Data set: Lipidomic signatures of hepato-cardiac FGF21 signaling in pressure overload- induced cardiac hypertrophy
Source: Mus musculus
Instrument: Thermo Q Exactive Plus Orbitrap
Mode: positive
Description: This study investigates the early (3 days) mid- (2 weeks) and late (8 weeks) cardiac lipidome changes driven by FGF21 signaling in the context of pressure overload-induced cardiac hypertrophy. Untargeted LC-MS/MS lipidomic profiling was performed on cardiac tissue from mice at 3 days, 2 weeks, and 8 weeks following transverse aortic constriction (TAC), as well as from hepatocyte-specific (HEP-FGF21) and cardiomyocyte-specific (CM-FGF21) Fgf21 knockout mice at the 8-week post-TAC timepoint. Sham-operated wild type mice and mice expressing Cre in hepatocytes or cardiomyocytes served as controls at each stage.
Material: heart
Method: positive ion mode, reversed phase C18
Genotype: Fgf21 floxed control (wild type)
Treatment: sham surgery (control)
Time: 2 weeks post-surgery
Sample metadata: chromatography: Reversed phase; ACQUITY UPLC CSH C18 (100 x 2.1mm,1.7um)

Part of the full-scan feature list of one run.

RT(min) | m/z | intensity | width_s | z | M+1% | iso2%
16.60 | 432.3319 | 1.0e5 | 151 | - | - | -
16.63 | 603.5343 | 1.9e6 | 8 | 1 | 37 | -
16.63 | 946.8546 | 1.8e6 | 6 | - | - | -
16.63 | 936.8930 | 1.8e6 | 10 | 1 | 84 | -
16.63 | 909.7873 | 1.7e6 | 8 | 1 | 75 | -
16.63 | 1040.9567 | 1.7e6 | 13 | 1 | 72 | -
16.63 | 935.8024 | 1.4e6 | 8 | - | - | -
16.63 | 551.5029 | 9.9e5 | 8 | - | - | -
16.63 | 961.8178 | 9.6e5 | 8 | - | - | -
16.63 | 988.8981 | 9.3e5 | 13 | - | - | -
16.63 | 360.2382 | 3.6e5 | 202 | - | - | -
16.63 | 341.3044 | 2.0e5 | 164 | - | - | -
16.63 | 444.2955 | 2.0e5 | 169 | - | - | -
16.63 | 474.3061 | 1.8e5 | 218 | - | - | -
16.63 | 408.2953 | 1.6e5 | 169 | - | - | -
16.63 | 424.3630 | 1.5e5 | 181 | - | - | -
16.63 | 227.1276 | 1.4e5 | 154 | - | - | -
16.63 | 532.3484 | 1.2e5 | 151 | - | - | -
16.63 | 352.3053 | 1.2e5 | 145 | - | - | -
16.63 | 372.2376 | 1.1e5 | 148 | - | - | -
16.63 | 444.3319 | 1.1e5 | 152 | - | - | -
16.63 | 478.3011 | 1.0e5 | 151 | - | - | -
16.67 | 982.8529 | 1.8e6 | 10 | - | - | -
16.67 | 1052.9558 | 8.4e5 | 13 | 1 | 83 | -
16.67 | 1066.9715 | 5.2e5 | 17 | 1 | 105 | -
16.67 | 987.8330 | 3.6e5 | 13 | - | - | -
16.67 | 344.2427 | 2.1e5 | 169 | - | - | -
16.67 | 386.2535 | 1.7e5 | 169 | - | - | -
16.67 | 652.6718 | 1.4e5 | 153 | - | - | -
16.67 | 436.2899 | 1.2e5 | 23 | - | - | -
16.70 | 1076.9572 | 7.4e5 | 10 | 1 | 76 | -
16.70 | 1090.9727 | 6.0e5 | 21 | 1 | 77 | -
16.70 | 954.8842 | 3.6e5 | 15 | - | - | -
16.70 | 1011.8328 | 3.1e5 | 19 | - | - | -
16.70 | 1058.9084 | 2.5e5 | 19 | 1 | 78 | -
16.70 | 924.8377 | 2.2e5 | 13 | - | - | -
16.70 | 1102.9718 | 2.0e5 | 17 | - | - | -
16.77 | 866.8175 | 1.5e6 | 9 | - | - | -
16.77 | 1034.9089 | 1.1e6 | 23 | 1 | 71 | -
16.77 | 591.5714 | 1.1e6 | 9 | 1 | 40 | -
16.77 | 565.5554 | 1.1e6 | 11 | - | - | -
16.77 | 946.9148 | 6.6e5 | 11 | - | - | -
16.77 | 918.8281 | 4.6e5 | 9 | - | - | -
16.77 | 624.6408 | 1.7e5 | 151 | 1 | 41 | -
16.81 | 956.9002 | 1.2e6 | 9 | - | - | -
16.81 | 1007.9184 | 7.6e5 | 9 | 1 | 98 | -
16.81 | 1034.9457 | 7.4e5 | 11 | 1 | 70 | -
16.81 | 617.5866 | 6.3e5 | 6 | - | - | -
16.81 | 998.9462 | 6.2e5 | 11 | - | - | -
16.85 | 964.8424 | 1.2e6 | 13 | 1 | 49 | -
16.85 | 980.9000 | 9.7e5 | 11 | 1 | 76 | -
16.85 | 938.8276 | 9.2e5 | 13 | - | - | -
16.85 | 1016.8997 | 8.4e5 | 11 | - | - | -
16.85 | 1022.9462 | 4.9e5 | 15 | 1 | 82 | -
16.85 | 990.8562 | 3.4e5 | 9 | - | - | -
16.88 | 922.8793 | 1.8e6 | 9 | - | - | -
16.88 | 1026.9418 | 1.7e6 | 9 | 1 | 80 | -
16.88 | 909.8595 | 1.5e6 | 9 | - | - | -
16.88 | 1054.9726 | 1.4e6 | 9 | 1 | 66 | -
16.88 | 964.9249 | 1.1e6 | 11 | - | - | -
16.88 | 1068.9883 | 1.1e6 | 9 | 1 | 73 | -
16.88 | 992.9480 | 7.0e5 | 10 | - | - | -
16.88 | 960.8634 | 6.9e5 | 9 | - | - | -
16.88 | 394.3524 | 9.8e4 | 137 | - | - | -
16.88 | 256.2632 | 9.5e4 | 136 | - | - | -
16.92 | 940.8676 | 1.8e6 | 14 | 1 | 65 | -
16.92 | 1010.9097 | 1.1e6 | 14 | 1 | 82 | -
16.92 | 1060.9260 | 4.1e5 | 12 | 1 | 81 | -
16.92 | 1050.9754 | 3.8e5 | 9 | - | - | -
16.92 | 983.9188 | 2.8e5 | 8 | - | - | -
16.95 | 1079.9768 | 2.4e5 | 20 | 1 | 77 | -
16.95 | 1104.9886 | 1.8e5 | 17 | 1 | 74 | -
16.95 | 1119.0047 | 1.6e5 | 14 | - | - | -
16.95 | 952.8693 | 1.5e5 | 12 | - | - | -
16.95 | 1095.0033 | 1.4e5 | 16 | - | - | -
16.95 | 884.8437 | 1.2e5 | 7 | - | - | -
16.98 | 920.8647 | 1.6e6 | 7 | 1 | 56 | -
16.98 | 998.9111 | 7.5e5 | 10 | - | - | -
16.98 | 988.9000 | 7.7e4 | 11 | - | - | -
17.01 | 1000.9630 | 9.4e5 | 6 | - | - | -
17.01 | 619.6031 | 8.2e5 | 7 | - | - | -
17.01 | 984.9319 | 6.4e5 | 6 | 1 | 72 | -
17.01 | 894.8492 | 6.3e5 | 7 | - | - | -
17.01 | 1036.9250 | 5.6e5 | 12 | - | - | -
17.01 | 1012.9621 | 4.4e5 | 10 | - | - | -
17.01 | 1026.9784 | 3.9e5 | 8 | 1 | 63 | -
17.01 | 645.6186 | 2.3e5 | 14 | - | - | -
17.01 | 384.3469 | 7.3e4 | 120 | - | - | -
17.04 | 932.9013 | 1.8e6 | 6 | - | - | -
17.04 | 593.5873 | 1.4e6 | 9 | - | - | -
17.04 | 974.9475 | 1.1e6 | 6 | - | - | -
17.04 | 1018.9162 | 1.1e6 | 9 | 1 | 78 | -
17.04 | 1035.9512 | 4.3e5 | 10 | - | - | -
17.04 | 1062.9778 | 3.7e5 | 13 | - | - | -
17.04 | 1049.9279 | 1.0e5 | 12 | - | - | -
17.04 | 430.3890 | 9.6e4 | 138 | - | - | -
17.08 | 1054.9736 | 6.1e5 | 9 | - | - | -
17.08 | 1008.9323 | 5.7e5 | 6 | - | - | -
17.08 | 1036.9614 | 4.6e5 | 11 | - | - | -
17.08 | 1083.0049 | 4.4e5 | 8 | 1 | 79 | -
